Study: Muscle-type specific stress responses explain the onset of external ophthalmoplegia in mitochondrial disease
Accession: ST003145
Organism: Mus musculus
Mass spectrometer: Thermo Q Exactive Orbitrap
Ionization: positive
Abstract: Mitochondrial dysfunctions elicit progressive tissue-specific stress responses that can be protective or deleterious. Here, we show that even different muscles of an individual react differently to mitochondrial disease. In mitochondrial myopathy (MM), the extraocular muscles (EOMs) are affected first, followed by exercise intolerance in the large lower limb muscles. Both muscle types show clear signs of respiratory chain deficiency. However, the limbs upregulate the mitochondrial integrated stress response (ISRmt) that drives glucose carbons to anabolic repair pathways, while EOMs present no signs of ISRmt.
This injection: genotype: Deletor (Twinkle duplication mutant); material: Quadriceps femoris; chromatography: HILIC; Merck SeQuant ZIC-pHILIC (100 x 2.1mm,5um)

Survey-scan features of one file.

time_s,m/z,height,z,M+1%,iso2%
5,74.097,3.1e7,-,-,-
7,74.097,2.5e7,-,-,-
11,62.982,4.1e6,-,-,-
12,128.954,9.8e6,-,-,-
12,83.060,3.8e6,-,-,-
13,62.982,4.0e6,-,-,-
22,64.016,2.8e6,-,-,-
26,128.954,1.4e7,-,-,-
26,62.982,5.0e6,-,-,-
26,83.060,4.4e6,-,-,-
26,64.016,3.4e6,-,-,-
28,74.096,7.1e6,-,-,-
32,62.982,4.9e6,-,-,-
39,83.060,4.3e6,-,-,-
41,62.982,5.8e6,-,-,-
41,74.097,5.2e6,-,-,-
42,64.016,3.3e6,-,-,-
51,128.954,1.7e7,-,-,-
56,128.954,1.8e7,-,-,-
56,62.982,5.4e6,-,-,-
57,168.946,4.3e6,-,-,-
60,83.060,3.7e6,-,-,-
68,128.954,2.2e7,-,-,-
68,83.060,3.9e6,-,-,-
68,74.097,3.5e6,-,-,-
73,62.982,6.6e6,-,-,-
75,168.946,7.2e6,-,-,-
79,62.982,6.4e6,-,-,-
80,64.016,4.3e6,-,-,-
85,168.946,7.6e6,1,1,-
85,234.918,4.1e6,-,-,-
86,62.982,7.1e6,-,-,-
87,83.061,4.0e6,-,-,-
88,62.982,6.3e6,-,-,-
94,128.954,2.6e7,-,-,-
94,64.016,4.9e6,-,-,-
98,62.982,6.5e6,-,-,-
98,64.016,3.8e6,-,-,-
99,128.954,2.5e7,-,-,-
99,168.946,6.2e6,-,-,-
106,163.112,4.0e6,-,-,-
107,300.199,6.6e6,2,31,-
107,536.166,3.2e6,1,45,30
107,638.337,3.1e6,1,43,8
112,338.342,4.0e7,1,22,3
112,163.112,1.5e7,-,-,-
112,384.772,3.3e6,2,48,-
113,316.285,1.7e7,1,20,2
114,299.258,4.3e7,1,20,2
114,321.240,1.2e7,1,17,4
114,281.248,6.5e6,1,22,-
115,271.227,1.5e7,1,17,-
115,313.238,7.7e6,1,18,-
115,330.264,7.5e6,1,19,-
115,288.254,4.5e6,1,19,-
115,454.292,4.3e6,1,25,9
115,293.209,4.0e6,1,18,-
115,313.274,3.1e6,1,21,12
115,279.232,3.1e6,-,-,-
115,348.311,3.0e6,-,-,-
115,336.326,2.9e6,-,-,-
117,297.243,1.0e7,1,20,-
117,295.227,8.1e6,1,19,-
118,285.206,3.6e6,1,16,-
118,331.284,3.1e6,1,14,-
119,267.196,3.2e6,1,18,-
119,302.233,3.0e6,-,-,-
120,269.211,3.1e6,1,18,-
122,290.197,5.1e6,1,10,-
122,409.163,3.2e6,1,26,-
123,316.212,3.9e7,1,15,-
123,243.183,3.9e7,2,28,-
123,404.207,3.6e7,1,23,4
123,387.180,2.1e7,1,23,4
123,235.133,1.4e7,1,15,-
123,64.016,1.2e7,-,-,-
123,83.060,7.0e6,-,-,-
123,249.149,4.2e6,1,17,-
123,276.181,3.7e6,-,-,-
123,272.259,3.6e6,1,16,-
123,82.053,3.2e6,-,-,-
123,374.254,2.9e6,1,22,-
123,258.243,2.7e6,1,15,-
125,251.128,9.9e6,1,14,-
125,236.165,3.8e6,-,-,-
125,244.227,3.8e6,1,15,-
125,432.238,3.0e6,1,24,-
125,318.192,2.9e6,1,15,-
125,249.112,2.8e6,-,-,-
126,163.112,7.9e7,-,-,-
126,201.112,3.8e6,-,-,-
127,228.196,1.1e7,1,15,-
127,218.139,4.1e6,-,-,-
127,219.138,4.0e6,1,16,18
128,233.118,6.5e6,1,17,-
128,268.191,3.9e6,1,18,-
128,204.123,3.6e6,-,-,-
129,163.112,1.0e8,1,11,1
129,217.123,3.4e6,-,-,-
130,277.141,1.3e7,1,13,-
132,163.133,9.0e6,1,11,-
132,251.186,8.8e6,1,13,-
132,188.165,5.1e6,1,11,-
132,202.144,3.2e6,1,12,-
133,244.191,7.7e6,1,12,-
133,484.231,5.0e6,1,22,-
133,274.202,4.7e6,1,14,-
133,226.180,4.1e6,-,-,-
133,201.128,3.6e6,1,16,-
133,432.281,2.9e6,1,24,-
134,290.269,2.9e7,1,16,2
134,207.138,1.0e7,1,13,-
134,135.081,5.2e6,1,10,-
137,388.254,4.1e6,1,21,-
139,344.228,7.2e6,1,14,-
139,420.259,4.8e6,1,22,-
139,171.149,2.8e6,1,10,-
140,174.149,9.2e7,1,10,-
140,262.238,3.9e7,1,14,1
140,167.118,3.8e7,1,9,-
140,62.982,9.2e6,-,-,-
140,193.144,7.6e6,1,8,-
140,166.123,7.3e6,1,11,49
140,172.133,5.0e6,1,12,15
140,220.110,3.6e6,-,-,-
140,215.126,2.9e6,-,-,-
140,179.107,2.8e6,1,11,-
142,300.202,1.7e7,1,12,-
142,274.274,1.2e7,1,18,-
142,283.175,5.4e6,1,13,-
142,135.102,4.6e6,-,-,-
143,302.197,7.6e7,1,16,2
143,156.139,2.2e7,1,10,-
144,216.196,1.7e7,1,12,-
144,152.107,2.7e6,-,-,-
146,234.207,8.4e7,1,12,-
146,239.149,5.6e7,1,11,2
146,256.176,3.9e7,1,11,-
146,246.243,2.7e7,1,14,1
146,261.131,1.1e7,1,9,-
146,176.074,1.0e7,1,8,-
146,64.016,6.5e6,-,-,-
146,402.234,3.4e6,1,18,-
147,192.160,4.1e8,1,9,-
147,142.123,2.5e7,1,9,-
147,314.181,7.0e6,1,16,-
147,358.207,5.1e6,1,14,-
147,232.191,4.7e6,1,11,-
147,138.092,3.1e6,1,12,-
148,195.123,9.6e7,1,9,1
148,233.150,4.0e7,1,10,1
148,217.105,1.7e7,1,8,-
148,212.149,1.2e7,-,-,-
148,162.059,9.8e6,1,6,-
148,266.152,9.1e6,1,14,-
148,260.186,8.5e6,1,14,-
148,402.213,4.5e6,1,21,-
148,270.155,4.2e6,-,-,-
148,332.243,4.0e6,1,25,-
148,128.107,3.5e6,-,-,-
148,204.123,3.4e6,-,-,-
148,253.128,3.1e6,-,-,-
148,169.086,2.9e6,-,-,-
151,128.954,4.4e7,-,-,-
153,62.982,1.2e7,-,-,-
153,64.016,8.1e6,-,-,-
153,114.091,5.0e6,1,7,-
153,118.086,4.0e6,-,-,-
154,151.097,5.5e6,1,6,-
156,218.212,3.8e7,1,13,-
157,128.954,5.1e7,-,-,-
157,74.096,3.7e6,-,-,-
158,184.170,3.1e6,1,11,-
161,181.026,1.6e7,-,-,-
161,198.053,1.0e7,1,6,-
162,62.982,1.2e7,-,-,-
169,181.026,2.4e7,1,6,-
169,220.118,1.8e7,1,9,1
169,168.946,1.7e7,1,1,1
169,234.918,1.2e7,1,3,1
169,212.095,1.1e7,1,7,6
169,232.155,1.0e7,1,10,-
169,274.910,8.7e6,1,2,2
169,222.053,6.3e6,-,-,-
169,171.113,5.2e6,1,9,2
169,242.100,3.9e6,1,10,-
169,221.170,3.3e6,2,25,-
169,224.128,2.9e6,1,14,-
169,296.918,2.8e6,1,5,3
171,123.055,3.9e7,-,-,-
171,64.016,8.3e6,-,-,-
175,128.954,4.8e7,1,1,1
176,123.055,8.7e7,-,-,-
176,64.016,6.8e6,-,-,-
180,62.982,1.3e7,-,-,-
180,64.016,8.3e6,-,-,-
180,83.060,5.2e6,-,-,-
185,64.016,8.6e6,-,-,-
188,62.982,9.9e6,-,-,-
190,123.055,2.0e8,-,-,-
